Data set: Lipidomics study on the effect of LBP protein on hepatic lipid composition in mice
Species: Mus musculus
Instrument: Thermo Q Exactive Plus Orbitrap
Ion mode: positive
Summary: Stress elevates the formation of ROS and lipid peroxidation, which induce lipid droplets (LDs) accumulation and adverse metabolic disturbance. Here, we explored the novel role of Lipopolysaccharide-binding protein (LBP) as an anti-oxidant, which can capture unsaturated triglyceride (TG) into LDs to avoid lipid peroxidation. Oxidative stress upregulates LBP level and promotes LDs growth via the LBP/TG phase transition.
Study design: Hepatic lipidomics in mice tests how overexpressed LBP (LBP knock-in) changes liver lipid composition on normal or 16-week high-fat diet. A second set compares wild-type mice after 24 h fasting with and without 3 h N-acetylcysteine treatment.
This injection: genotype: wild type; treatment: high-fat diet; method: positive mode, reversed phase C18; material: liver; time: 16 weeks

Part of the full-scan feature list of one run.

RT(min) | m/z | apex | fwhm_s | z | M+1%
10.41 | 870.555 | 1.1e6 | 9 | - | -
10.41 | 1213.885 | 1.1e6 | 9 | 2 | 73
10.41 | 886.531 | 7.1e5 | 9 | 1 | 59
10.41 | 866.543 | 6.7e5 | 11 | 1 | 56
10.41 | 944.562 | 5.9e5 | 11 | - | -
10.41 | 893.562 | 5.8e5 | 11 | - | -
10.41 | 600.524 | 2.8e5 | 302 | - | -
10.41 | 629.557 | 2.6e5 | 9 | - | -
10.43 | 1235.881 | 1.2e6 | 7 | - | -
10.43 | 1240.356 | 1.2e6 | 5 | 2 | 132
10.43 | 830.642 | 1.1e6 | 8 | 1 | 61
10.43 | 412.779 | 1.0e6 | 8 | 2 | 38
10.43 | 1546.184 | 8.6e5 | 5 | - | -
10.43 | 887.724 | 8.1e5 | 7 | - | -
10.43 | 202.143 | 7.8e5 | 9 | - | -
10.43 | 845.653 | 5.8e5 | 12 | 1 | 57
10.43 | 1663.170 | 5.0e5 | 5 | - | -
10.43 | 938.545 | 4.9e5 | 9 | - | -
10.43 | 1242.361 | 4.8e5 | 5 | - | -
10.43 | 1472.036 | 4.2e5 | 5 | - | -
10.43 | 202.394 | 3.7e5 | 8 | - | -
10.43 | 270.215 | 3.0e5 | 8 | - | -
10.43 | 257.176 | 2.9e5 | 10 | - | -
10.43 | 757.559 | 2.1e5 | 11 | - | -
10.45 | 1190.392 | 1.4e6 | 5 | - | -
10.45 | 805.578 | 1.2e6 | 8 | 2 | 101
10.45 | 736.547 | 1.1e6 | 8 | 1 | 53
10.45 | 1585.192 | 1.1e6 | 5 | - | -
10.45 | 723.514 | 9.3e5 | 6 | 1 | 37
10.45 | 1232.875 | 8.0e5 | 7 | - | -
10.45 | 839.572 | 7.5e5 | 8 | 2 | 102
10.45 | 1224.883 | 7.3e5 | 7 | - | -
10.45 | 1263.856 | 4.6e5 | 5 | - | -
10.45 | 873.564 | 4.3e5 | 7 | - | -
10.45 | 227.129 | 4.1e5 | 28 | - | -
10.45 | 843.086 | 4.1e5 | 7 | - | -
10.45 | 536.168 | 3.0e5 | 36 | - | -
10.45 | 309.243 | 2.9e5 | 19 | - | -
10.45 | 202.399 | 2.9e5 | 8 | - | -
10.45 | 257.139 | 2.8e5 | 15 | - | -
10.45 | 516.428 | 2.6e5 | 19 | - | -
10.45 | 610.542 | 2.4e5 | 12 | - | -
10.47 | 748.589 | 1.3e6 | 9 | 1 | 58
10.47 | 301.547 | 1.1e6 | 6 | - | -
10.47 | 878.580 | 8.4e5 | 9 | - | -
10.47 | 707.495 | 7.2e5 | 8 | - | -
10.47 | 906.555 | 6.6e5 | 8 | - | -
10.47 | 945.572 | 5.6e5 | 8 | 1 | 57
10.47 | 928.538 | 5.3e5 | 9 | - | -
10.47 | 202.149 | 4.7e5 | 11 | - | -
10.47 | 954.517 | 3.6e5 | 9 | - | -
10.47 | 504.392 | 2.5e5 | 154 | - | -
10.47 | 390.323 | 2.3e5 | 124 | - | -
10.49 | 685.439 | 1.5e6 | 11 | 1 | 59
10.49 | 848.619 | 1.4e6 | 8 | 1 | 65
10.49 | 701.412 | 6.6e5 | 8 | - | -
10.54 | 1576.137 | 1.1e6 | 4 | 1 | 97
10.54 | 613.483 | 6.8e5 | 7 | - | -
10.54 | 949.510 | 2.6e5 | 9 | - | -
10.56 | 1486.089 | 1.2e6 | 5 | 1 | 81
10.56 | 608.528 | 1.1e6 | 12 | 1 | 34
10.56 | 587.473 | 6.8e5 | 21 | 1 | 43
10.56 | 1574.053 | 6.1e5 | 5 | - | -
10.56 | 809.654 | 4.8e5 | 5 | - | -
10.56 | 868.482 | 2.6e5 | 9 | 1 | 70
10.56 | 299.223 | 2.4e5 | 110 | - | -
10.56 | 285.207 | 2.4e5 | 45 | - | -
10.56 | 210.134 | 1.9e5 | 19 | - | -
10.56 | 371.317 | 1.1e5 | 8 | - | -
10.58 | 855.663 | 1.3e6 | 8 | 1 | 55
10.58 | 1558.590 | 8.8e5 | 5 | 1 | 75
10.58 | 788.033 | 7.5e5 | 7 | - | -
10.58 | 769.494 | 6.8e5 | 5 | - | -
10.58 | 852.509 | 5.1e5 | 9 | 1 | 56
10.58 | 1182.799 | 4.2e5 | 5 | - | -
10.58 | 1548.099 | 3.7e5 | 5 | - | -
10.58 | 568.569 | 3.6e5 | 7 | - | -
10.58 | 1171.306 | 3.6e5 | 5 | 2 | 125
10.58 | 1190.786 | 3.6e5 | 5 | - | -
10.58 | 728.606 | 3.2e5 | 7 | - | -
10.58 | 1569.078 | 3.0e5 | 5 | 2 | 156
10.58 | 243.124 | 2.2e5 | 12 | - | -
10.58 | 632.531 | 2.2e5 | 10 | - | -
10.58 | 1191.286 | 2.2e5 | 5 | - | -
10.58 | 280.264 | 1.8e5 | 20 | - | -
10.58 | 205.123 | 1.4e5 | 9 | - | -
10.58 | 736.583 | 1.2e5 | 7 | - | -
10.58 | 273.134 | 1.2e5 | 11 | - | -
10.60 | 1580.066 | 1.1e6 | 7 | 1 | 92
10.60 | 862.637 | 7.0e5 | 7 | - | -
10.60 | 1512.105 | 5.0e5 | 7 | 1 | 91
10.60 | 816.552 | 5.0e5 | 8 | 1 | 56
10.60 | 750.593 | 3.4e5 | 11 | - | -
10.60 | 1534.086 | 2.3e5 | 7 | - | -
10.60 | 519.411 | 2.1e5 | 89 | - | -
10.60 | 241.145 | 2.0e5 | 113 | - | -
10.60 | 867.476 | 2.0e5 | 7 | - | -
10.60 | 369.265 | 2.0e5 | 12 | - | -
10.60 | 836.533 | 2.0e5 | 12 | - | -
10.60 | 841.648 | 1.9e5 | 7 | - | -
